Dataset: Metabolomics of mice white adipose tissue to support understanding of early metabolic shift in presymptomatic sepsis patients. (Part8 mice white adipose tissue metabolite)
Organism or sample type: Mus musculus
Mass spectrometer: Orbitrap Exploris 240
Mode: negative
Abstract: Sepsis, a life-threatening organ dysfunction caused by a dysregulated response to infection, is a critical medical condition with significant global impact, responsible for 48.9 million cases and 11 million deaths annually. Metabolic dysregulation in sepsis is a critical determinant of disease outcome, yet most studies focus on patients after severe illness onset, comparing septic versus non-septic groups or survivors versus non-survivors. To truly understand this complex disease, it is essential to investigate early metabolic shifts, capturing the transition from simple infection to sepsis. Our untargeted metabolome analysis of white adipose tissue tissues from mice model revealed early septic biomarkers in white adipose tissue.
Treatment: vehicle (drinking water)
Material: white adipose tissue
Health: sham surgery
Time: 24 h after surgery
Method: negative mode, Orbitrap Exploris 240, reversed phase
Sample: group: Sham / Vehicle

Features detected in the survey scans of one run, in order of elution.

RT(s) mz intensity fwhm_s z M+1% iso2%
482 463.967 3.9e4 5 - - -
482 263.866 3.6e4 8 - - -
482 437.222 3.4e4 5 - - -
483 102.934 6.9e4 11 - - -
483 478.777 5.1e4 95 - - -
483 657.749 4.4e4 66 - - -
483 419.959 1.2e5 3 - - -
483 223.900 1.0e5 11 - - -
483 686.752 9.6e4 79 - - -
483 194.082 8.3e4 5 - - -
483 476.831 6.1e4 77 - - -
483 119.033 3.8e4 15 - - -
483 690.750 3.7e4 61 - - -
483 164.896 3.5e4 11 - - -
483 598.780 3.3e4 9 - - -
483 347.841 2.9e4 7 - - -
484 462.889 8.6e4 32 - - -
484 488.779 3.4e4 10 - - -
485 435.206 7.6e4 3 - - -
485 754.739 5.7e4 74 - - -
485 402.867 3.9e4 32 - - -
485 502.224 3.8e4 7 - - -
486 601.323 9.0e4 3 - - -
486 219.951 7.8e4 9 - - -
486 492.195 5.1e4 8 - - -
486 112.988 3.9e4 7 - - -
486 496.790 3.3e4 51 - - -
486 176.949 3.3e4 7 - - -
486 793.690 3.2e4 10 - - -
486 284.878 2.9e4 5 - - -
487 362.049 1.4e5 3 - - -
487 382.012 1.4e5 3 - - -
487 526.851 5.3e4 57 - - -
487 538.801 4.0e4 27 - - -
487 468.816 2.9e4 7 - - -
487 227.165 1.3e5 3 - - -
487 394.085 8.0e4 3 - - -
487 362.941 5.5e4 75 - - -
487 404.114 4.3e4 3 - - -
487 312.172 3.4e4 14 - - -
488 556.228 6.2e4 3 - - -
488 346.054 5.6e4 4 - - -
488 124.891 2.8e4 5 - - -
489 457.312 1.0e5 3 - - -
489 541.824 3.8e4 59 - - -
489 346.863 3.8e4 40 - - -
489 672.779 3.5e4 14 - - -
489 414.851 3.2e4 6 - - -
489 406.862 2.9e4 28 - - -
489 172.868 1.5e5 81 - - -
489 195.874 1.0e5 61 - - -
489 484.790 8.9e4 44 - - -
489 102.934 8.6e4 6 - - -
489 598.854 5.8e4 36 - - -
489 327.831 4.7e4 39 - - -
489 544.818 4.5e4 75 - - -
489 265.148 4.1e4 23 - - -
489 347.841 3.4e4 9 - - -
489 679.705 3.3e4 27 - - -
490 160.893 5.8e4 47 - - -
490 189.940 3.6e4 45 - - -
490 327.906 3.5e4 40 - - -
490 464.879 2.8e4 3 - - -
491 410.812 4.2e4 16 - - -
491 241.914 3.7e4 10 - - -
491 87.925 3.3e4 9 - - -
491 186.888 3.1e4 7 - - -
491 203.074 3.0e4 10 - - -
491 222.950 7.2e4 65 - - -
491 341.804 3.3e4 5 - - -
492 102.934 7.3e4 3 - - -
492 212.921 4.7e4 51 - - -
492 330.827 3.1e4 5 - - -
492 764.694 2.9e4 10 - - -
492 136.906 2.8e4 3 - - -
493 316.875 9.1e4 88 - - -
493 747.692 4.7e4 64 - - -
493 294.954 4.6e4 57 - - -
493 295.137 4.1e4 6 - - -
493 326.188 4.4e4 57 - - -
493 288.936 3.1e4 7 - - -
493 483.792 3.1e4 4 - - -
493 556.720 3.1e4 6 - - -
494 235.858 6.4e4 50 - - -
494 242.082 5.6e4 3 - - -
494 324.908 3.6e4 61 - - -
494 477.778 3.0e4 5 - - -
494 126.905 3.0e4 4 - - -
494 437.813 2.8e4 4 - - -
494 223.901 9.7e4 14 - - -
494 172.893 5.7e4 57 - - -
494 158.939 4.0e4 81 - - -
494 149.004 3.7e4 9 - - -
494 208.977 2.9e4 6 - - -
494 146.884 2.8e4 12 - - -
494 259.919 2.8e4 5 - - -
495 310.931 1.0e5 59 - - -
495 316.948 9.9e4 87 - - -
495 505.801 4.9e4 60 - - -
495 83.931 4.3e4 39 - - -
